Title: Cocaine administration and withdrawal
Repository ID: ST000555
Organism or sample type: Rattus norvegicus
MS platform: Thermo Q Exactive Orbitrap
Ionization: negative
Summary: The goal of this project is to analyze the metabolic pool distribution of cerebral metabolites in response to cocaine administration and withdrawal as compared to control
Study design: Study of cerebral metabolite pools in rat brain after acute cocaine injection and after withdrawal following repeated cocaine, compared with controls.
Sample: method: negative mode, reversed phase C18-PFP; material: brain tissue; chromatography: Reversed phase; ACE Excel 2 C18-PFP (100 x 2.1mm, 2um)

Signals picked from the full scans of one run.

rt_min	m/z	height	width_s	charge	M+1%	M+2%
2.81	379.2	1.3e4	2	-	-	-
2.83	359.2	3.6e4	2	-	-	-
2.83	574.3	1.6e4	3	1	40	-
2.83	749.8	1.0e4	3	-	-	-
2.83	381.2	9.0e3	2	-	-	-
2.83	229.1	7.2e3	2	-	-	-
2.83	596.3	5.8e3	3	-	-	-
2.84	522.1	1.1e4	5	-	-	-
2.84	515.3	9.0e3	2	-	-	-
2.84	807.3	6.6e3	3	-	-	-
2.84	952.8	6.5e3	3	-	-	-
2.85	397.1	1.6e4	2	-	-	-
2.85	206.0	2.3e4	2	-	-	-
2.85	354.2	1.0e4	4	-	-	-
2.85	939.7	6.7e3	3	-	-	-
2.86	699.0	1.7e4	3	1	43	-
2.86	667.7	8.0e3	3	-	-	-
2.86	543.3	7.0e3	3	1	52	-
2.86	981.9	6.2e3	7	-	-	-
2.87	465.1	3.3e4	2	1	32	17
2.87	350.1	2.9e4	2	1	23	21
2.87	340.3	1.5e4	2	1	27	-
2.87	267.2	1.1e4	2	-	-	-
2.87	900.0	1.0e4	2	-	-	-
2.87	495.0	9.7e3	3	-	-	-
2.87	920.2	9.7e3	2	-	-	-
2.87	240.2	8.9e3	3	-	-	-
2.87	439.1	8.9e3	4	-	-	-
2.87	659.9	6.2e3	3	-	-	-
2.87	336.1	4.2e4	2	1	33	-
2.87	441.2	2.4e4	2	1	40	-
2.87	841.1	2.2e4	2	1	70	-
2.87	642.0	2.1e4	3	1	46	-
2.87	388.2	2.0e4	2	-	-	-
2.87	330.1	2.0e4	2	1	27	-
2.87	548.9	1.7e4	1	-	-	-
2.87	840.1	1.2e4	3	-	-	-
2.87	644.1	1.1e4	2	-	-	-
2.87	959.5	1.1e4	3	1	94	-
2.87	238.1	9.5e3	2	-	-	-
2.87	550.3	9.4e3	2	-	-	-
2.87	324.2	9.3e3	1	-	-	-
2.87	279.2	8.7e3	2	-	-	-
2.87	814.4	8.4e3	2	-	-	-
2.87	855.0	8.2e3	4	-	-	-
2.87	496.1	8.0e3	2	-	-	-
2.87	455.1	7.4e3	2	-	-	-
2.87	332.1	7.4e3	2	-	-	-
2.87	639.2	6.9e3	4	-	-	-
2.87	833.3	6.8e3	3	-	-	-
2.87	387.5	6.6e3	2	-	-	-
2.87	837.1	6.4e3	3	-	-	-
2.87	300.2	6.1e3	2	-	-	-
2.88	618.1	4.9e4	3	1	56	-
2.88	517.5	2.2e4	2	-	-	-
2.88	786.4	2.2e4	3	-	-	-
2.88	423.1	1.4e4	4	-	-	-
2.88	378.1	1.3e4	2	-	-	-
2.88	636.1	1.2e4	2	1	63	-
2.88	981.1	1.2e4	3	-	-	-
2.88	917.4	1.1e4	3	-	-	-
2.88	342.1	1.0e4	3	-	-	-
2.88	437.0	1.0e4	3	-	-	-
2.88	971.0	9.6e3	2	-	-	-
2.88	634.2	9.4e3	3	-	-	-
2.88	696.0	8.9e3	2	-	-	-
2.88	916.1	8.9e3	4	-	-	-
2.88	654.2	8.6e3	3	-	-	-
2.88	797.2	7.7e3	3	-	-	-
2.88	750.8	7.6e3	7	-	-	-
2.88	485.3	7.5e3	2	-	-	-
2.88	280.2	6.9e3	2	-	-	-
2.88	658.1	6.9e3	4	1	57	-
2.88	846.1	6.6e3	2	-	-	-
2.88	504.3	6.6e3	3	-	-	-
2.88	816.2	6.4e3	3	-	-	-
2.88	878.9	6.4e3	2	1	50	-
2.88	633.3	6.3e3	4	-	-	-
2.88	534.2	6.2e3	6	-	-	-
2.88	558.3	6.1e3	2	-	-	-
2.88	881.1	6.0e3	3	-	-	-
2.88	863.0	5.8e3	3	-	-	-
2.88	454.3	5.8e3	3	-	-	-
2.89	421.1	4.5e4	3	1	39	-
2.89	622.2	3.1e4	3	1	38	28
2.89	328.3	2.7e4	2	1	29	-
2.89	509.4	2.6e4	2	1	23	-
2.89	692.0	2.4e4	3	1	65	-
2.89	843.0	2.3e4	2	1	37	-
2.89	183.1	2.2e4	2	-	-	-
2.89	639.9	2.2e4	2	1	49	-
2.89	942.9	1.6e4	2	1	56	-
2.89	694.0	1.5e4	3	-	-	-
2.89	430.2	1.5e4	2	1	27	-
2.89	429.2	1.2e4	2	-	-	-
2.89	891.2	1.0e4	3	-	-	-
2.89	845.1	9.6e3	6	1	51	-
2.89	813.4	9.0e3	2	-	-	-
2.89	838.5	8.6e3	2	-	-	-
2.89	998.5	8.5e3	3	-	-	-
2.89	989.3	7.5e3	2	-	-	-
2.89	847.6	7.2e3	3	-	-	-
2.89	887.9	7.0e3	1	-	-	-
2.89	705.3	6.9e3	4	-	-	-
2.89	865.0	6.8e3	3	-	-	-
2.89	931.9	6.4e3	4	-	-	-
2.89	635.3	6.3e3	7	-	-	-
2.89	930.2	6.2e3	3	-	-	-
2.89	493.2	6.1e3	4	-	-	-
2.89	542.1	6.1e3	2	-	-	-
2.89	545.0	5.9e3	3	-	-	-
2.89	557.5	5.8e3	3	-	-	-
2.89	302.2	4.7e4	2	1	18	7
2.89	859.1	2.5e4	2	1	50	-
2.89	456.2	2.4e4	4	1	49	-
2.89	894.1	2.1e4	2	1	44	-
2.89	428.3	2.0e4	3	-	-	-
2.89	474.2	1.8e4	3	1	36	30
2.89	258.2	1.5e4	3	-	-	-
2.89	750.2	1.5e4	4	1	50	-
2.89	519.8	1.5e4	2	1	33	-
2.89	913.0	1.4e4	3	1	85	-
2.89	318.3	1.1e4	3	-	-	-
2.89	839.3	1.0e4	4	-	-	-
2.89	569.3	9.8e3	2	1	52	-
2.89	275.2	9.4e3	2	-	-	-
2.89	871.1	9.2e3	3	1	62	-
2.89	587.1	9.1e3	3	-	-	-
2.89	165.1	9.1e3	2	-	-	-
2.89	339.2	8.4e3	3	-	-	-
2.89	372.2	7.6e3	5	-	-	-
2.89	586.1	7.4e3	4	-	-	-
2.89	927.7	6.9e3	3	-	-	-
2.89	802.2	6.8e3	3	-	-	-
2.89	660.3	6.8e3	3	-	-	-
2.89	897.2	6.3e3	3	-	-	-
2.89	194.1	6.2e3	5	-	-	-
2.89	562.8	6.0e3	4	-	-	-
2.89	717.9	6.0e3	2	-	-	-
2.89	890.1	5.9e3	4	-	-	-
2.90	540.1	1.8e4	2	1	23	-
2.90	583.3	1.6e4	3	1	49	-
2.90	438.2	1.1e4	2	-	-	-
2.90	803.2	8.9e3	2	-	-	-
2.90	854.1	8.8e3	2	-	-	-
2.90	804.3	8.6e3	4	-	-	-
2.90	440.2	8.3e3	3	-	-	-
2.90	857.2	7.3e3	2	-	-	-
2.90	938.6	6.2e3	6	-	-	-
2.90	178.2	6.1e3	3	-	-	-
2.90	734.0	6.0e3	5	-	-	-
2.90	591.2	5.9e3	4	-	-	-
2.90	769.2	5.9e3	4	-	-	-
2.90	856.2	5.8e3	2	-	-	-
2.90	502.2	5.8e3	3	-	-	-
2.91	443.9	4.0e4	2	1	26	-
2.91	738.0	2.5e4	2	1	28	-
2.91	581.1	1.8e4	3	1	44	-
2.91	945.4	1.5e4	3	1	63	-
2.91	446.1	1.5e4	3	-	-	-
2.91	560.2	1.2e4	3	-	-	-
2.91	922.3	1.1e4	4	-	-	-
2.91	680.1	1.1e4	2	-	-	-
2.91	780.8	9.7e3	5	1	62	-
2.91	585.1	8.6e3	3	-	-	-
2.91	834.1	8.2e3	4	-	-	-
2.91	806.0	7.9e3	2	-	-	-
2.91	959.1	7.1e3	3	-	-	-
2.91	980.8	7.0e3	4	-	-	-
2.91	831.2	6.2e3	3	-	-	-
2.91	699.7	6.1e3	2	-	-	-
2.92	900.0	3.4e4	2	1	46	10
2.92	371.1	3.4e4	3	-	-	-
2.92	909.1	6.5e3	4	1	70	-
2.92	757.3	6.1e3	1	-	-	-
2.92	607.9	3.7e4	3	1	44	14
2.92	605.2	3.0e4	1	-	-	-
2.92	491.0	2.1e4	2	1	42	-
2.92	732.0	1.2e4	2	1	49	-
2.92	923.2	1.2e4	3	1	39	-
2.92	628.2	9.1e3	4	-	-	-
2.92	805.0	6.0e3	3	-	-	-
2.92	920.1	6.0e3	2	-	-	-
2.93	745.2	3.9e4	4	1	39	-
2.93	270.0	3.6e4	4	-	-	-
2.93	991.9	1.7e4	4	-	-	-
2.93	747.2	1.6e4	5	1	49	-
2.93	338.3	1.2e4	2	-	-	-
2.93	782.7	1.1e4	4	-	-	-
2.93	718.9	1.1e4	4	-	-	-
2.93	988.8	9.0e3	4	1	55	-
2.93	921.1	6.8e3	5	-	-	-
2.93	167.1	6.6e3	2	-	-	-
2.93	884.3	6.5e3	6	-	-	-
2.94	272.1	1.1e4	4	-	-	-
2.94	731.3	9.8e3	4	-	-	-
2.95	888.8	1.6e4	3	-	-	-
2.95	764.9	1.4e4	3	1	41	-
2.95	458.1	9.0e3	7	1	38	-
2.95	835.0	8.6e3	3	-	-	-
2.95	382.0	2.2e4	4	-	-	-
2.95	888.3	1.2e4	2	1	57	-
2.95	559.3	8.7e3	5	-	-	-
2.95	791.2	8.0e3	4	1	64	-
2.95	391.3	7.4e3	4	-	-	-
2.95	788.2	5.8e3	7	-	-	-
2.96	786.0	1.2e4	3	-	-	-
2.96	932.7	1.1e4	2	-	-	-
2.96	601.9	9.7e3	2	1	60	-
2.96	603.9	8.3e3	3	-	-	-
2.96	384.0	6.9e3	6	-	-	-
2.97	767.0	1.1e4	3	1	51	-
2.98	777.2	1.6e4	3	1	48	-
2.98	642.5	1.1e4	2	1	38	-
2.98	758.1	7.8e3	3	-	-	-
2.98	827.4	5.9e3	3	-	-	-
2.98	738.0	3.4e4	2	1	28	-
2.98	759.2	1.0e4	3	-	-	-
2.98	760.2	9.5e3	3	-	-	-
2.98	788.9	7.1e3	5	-	-	-
2.98	574.0	6.6e3	2	-	-	-
2.99	892.8	2.9e4	2	1	15	-
2.99	241.1	1.7e4	2	-	-	-
2.99	271.1	1.3e4	2	-	-	-
2.99	242.2	1.1e4	2	-	-	-
2.99	790.0	8.4e3	3	-	-	-
3.00	773.0	4.3e4	2	1	36	-
3.00	770.4	2.5e4	3	1	37	-
3.00	377.2	2.0e4	2	1	28	-
3.00	287.2	1.7e4	2	-	-	-
3.00	775.2	1.6e4	3	1	48	-
3.00	903.3	1.2e4	3	-	-	-
3.00	338.3	9.7e3	2	-	-	-
3.01	903.9	3.3e4	2	1	41	-
3.01	397.1	1.9e4	3	1	31	-
3.01	374.4	9.6e3	3	-	-	-
3.01	849.0	6.3e3	2	1	77	-
3.02	471.2	4.5e4	2	1	22	-
3.02	846.8	1.8e4	2	-	-	-
3.02	372.1	1.4e4	2	-	-	-
3.02	253.1	1.4e4	2	-	-	-
3.02	306.2	6.1e3	4	-	-	-
3.02	769.6	6.1e3	1	-	-	-
3.02	729.1	6.0e3	1	-	-	-
3.02	465.1	3.2e4	2	1	33	-
3.02	888.2	1.2e4	4	-	-	-
3.03	887.7	1.1e4	4	-	-	-
3.03	713.3	8.7e3	3	1	43	-
3.03	973.2	5.9e3	2	-	-	-
3.04	909.1	8.6e3	2	-	-	-
3.04	507.3	6.7e3	4	-	-	-
3.05	309.1	5.9e3	3	-	-	-
3.05	283.1	2.2e4	2	1	22	-
3.05	373.1	1.5e4	3	-	-	-
3.05	638.9	1.1e4	2	1	54	-
3.06	880.4	1.5e4	2	-	-	-
3.06	553.1	1.4e4	2	1	45	-
3.06	224.1	9.0e3	3	-	-	-
3.06	991.3	7.7e3	2	-	-	-
3.06	575.2	7.4e3	3	1	54	-
3.06	493.3	6.0e3	3	-	-	-
3.06	473.1	5.9e3	5	-	-	-
3.07	880.1	1.5e4	5	-	-	-
3.07	348.9	1.4e4	2	-	-	-
3.07	305.2	1.0e4	2	-	-	-
3.07	970.0	9.3e3	2	-	-	-
3.07	816.1	7.9e3	4	1	51	-
3.07	287.2	7.4e3	2	-	-	-
3.07	281.2	6.3e3	4	-	-	-
3.07	981.0	6.3e3	3	-	-	-
3.08	970.7	1.5e4	3	-	-	-
3.09	559.8	7.4e3	5	-	-	-
3.09	494.2	1.8e4	2	1	24	-
3.09	739.4	1.3e4	3	-	-	-
3.09	983.7	6.1e3	4	-	-	-
3.10	539.2	1.0e4	2	1	40	-
3.11	666.7	1.9e4	3	-	-	-
3.11	889.3	1.2e4	4	-	-	-
3.11	739.9	1.2e4	3	-	-	-
3.11	527.0	9.8e3	5	-	-	-
3.11	794.6	8.4e3	4	1	54	-
3.11	491.2	7.7e3	4	-	-	-
3.11	312.2	6.7e3	2	-	-	-
3.11	678.4	6.4e3	5	1	68	-
3.11	612.0	6.2e3	2	-	-	-
3.11	910.2	6.2e3	7	-	-	-
3.12	228.1	4.5e4	2	-	-	-
3.12	754.0	4.4e4	2	1	45	-
3.12	507.0	4.0e4	2	1	33	-
3.12	511.1	3.7e4	2	1	21	9
3.12	752.0	3.4e4	2	1	62	-
3.12	998.7	3.0e4	2	1	45	-
3.12	789.8	2.2e4	2	-	-	-
3.12	791.9	2.2e4	2	1	31	-
3.12	630.7	2.1e4	3	1	52	-
3.12	996.7	2.1e4	3	-	-	-
3.12	756.0	1.9e4	2	1	44	28
3.12	229.1	1.6e4	2	-	-	-
3.12	225.1	1.4e4	3	-	-	-
3.12	750.0	1.4e4	2	1	55	-
3.12	190.1	1.2e4	2	-	-	-
3.12	994.7	1.2e4	3	-	-	-
3.12	470.3	1.2e4	2	-	-	-
3.12	364.1	1.1e4	3	1	36	-
3.12	328.0	9.1e3	3	-	-	-
3.12	301.3	7.2e3	4	-	-	-
3.12	818.3	6.6e3	4	1	49	-
3.12	924.0	6.5e3	3	-	-	-
3.12	413.3	6.5e3	2	-	-	-
3.12	388.1	6.1e3	5	-	-	-
3.12	564.4	5.8e3	2	-	-	-
3.12	629.8	3.9e4	2	1	53	28
3.12	627.8	3.8e4	2	-	-	-
3.12	619.4	3.0e4	3	1	44	16
3.12	629.0	2.6e4	2	-	-	-
3.12	787.7	2.2e4	2	1	72	-
3.12	773.7	2.2e4	2	1	31	-
3.12	775.8	1.6e4	2	1	50	-
3.12	385.1	9.9e3	2	1	36	-
3.12	777.8	9.4e3	3	1	48	-
3.12	771.9	9.0e3	4	-	-	-
3.12	545.0	8.4e3	4	1	49	-
3.13	700.8	1.7e4	1	1	46	-
3.13	793.8	1.2e4	3	-	-	-
3.13	326.0	1.0e4	4	1	32	-
3.13	702.8	9.0e3	2	1	46	-
3.13	632.8	8.4e3	4	1	64	26
3.13	235.1	7.2e3	2	-	-	-
3.13	884.0	5.9e3	5	-	-	-
3.14	458.2	1.3e4	3	-	-	-
3.15	455.1	4.3e4	2	1	28	16
3.15	859.1	1.1e4	2	1	34	28
3.15	858.3	7.1e3	5	-	-	-
3.15	500.2	5.9e3	4	-	-	-
3.17	717.4	9.4e3	5	-	-	-
3.17	223.1	6.4e3	2	-	-	-
3.17	932.4	6.1e3	6	1	75	-
3.18	605.1	6.4e3	4	-	-	-
3.19	431.2	2.5e4	2	1	24	-
3.19	361.1	7.9e3	2	-	-	-
3.19	988.4	6.8e3	5	-	-	-
3.19	537.4	6.4e3	2	1	44	-
3.20	975.3	9.6e3	3	1	67	-
3.21	740.0	9.6e3	3	1	41	-
3.21	285.2	8.3e3	3	-	-	-
3.21	691.4	6.6e3	4	-	-	-
3.22	946.5	2.7e4	2	1	54	19
3.22	739.5	8.4e3	4	1	74	-
3.22	968.5	6.4e3	4	1	64	-
3.22	321.1	5.8e3	4	-	-	-
3.23	488.2	1.2e4	2	1	39	-
3.23	980.2	6.1e3	4	-	-	-
3.23	505.2	5.9e3	2	-	-	-
3.24	376.1	1.2e4	2	-	-	-
3.24	867.7	7.7e3	2	-	-	-
3.24	965.5	7.2e3	2	-	-	-
3.24	320.0	7.3e3	2	-	-	-
3.24	907.7	5.9e3	5	-	-	-
3.25	458.2	1.7e4	2	1	30	-
3.26	694.9	1.7e4	3	-	-	-
3.26	346.2	8.6e3	2	-	-	-
3.26	391.2	8.3e3	5	-	-	-
3.26	796.1	8.2e3	3	-	-	-
3.26	742.0	7.9e3	4	-	-	-
3.26	741.4	7.5e3	4	-	-	-
3.27	359.2	1.7e4	2	-	-	-
3.27	941.4	1.0e4	2	-	-	-
3.27	926.7	1.0e4	3	-	-	-
3.27	190.1	7.8e3	3	-	-	-
3.27	944.6	7.0e3	5	-	-	-
3.27	723.1	6.5e3	2	1	59	-
3.27	697.2	6.5e3	2	1	64	-
3.27	807.9	6.3e3	4	-	-	-
3.27	964.4	6.2e3	4	-	-	-
3.28	341.2	6.4e3	5	-	-	-
3.28	390.2	5.8e3	5	-	-	-
3.29	801.0	1.5e4	2	-	-	-
3.29	786.1	9.9e3	3	-	-	-
3.29	942.7	8.8e3	2	-	-	-
3.30	197.1	8.3e3	3	-	-	-
3.30	322.3	6.5e3	2	-	-	-
3.31	333.1	6.0e3	2	-	-	-
3.32	476.2	7.4e3	3	-	-	-
3.32	407.2	6.2e3	2	-	-	-
3.32	946.5	1.0e4	4	-	-	-
3.32	864.9	9.6e3	3	-	-	-
3.32	243.1	8.3e3	3	-	-	-
3.32	240.2	7.2e3	2	-	-	-
3.32	344.4	6.1e3	2	-	-	-
3.32	959.2	5.9e3	5	-	-	-
3.33	865.6	1.5e4	2	1	41	-
3.33	558.3	1.2e4	2	1	21	-
3.33	899.4	1.2e4	3	1	47	-
3.33	708.7	8.6e3	2	-	-	-
3.33	910.3	6.6e3	5	-	-	-
3.34	862.1	9.7e3	4	1	30	-
3.34	986.7	8.2e3	3	-	-	-
3.35	900.1	1.8e4	5	-	-	-
3.36	350.2	2.5e4	2	1	19	11
3.36	493.4	1.3e4	2	1	36	-
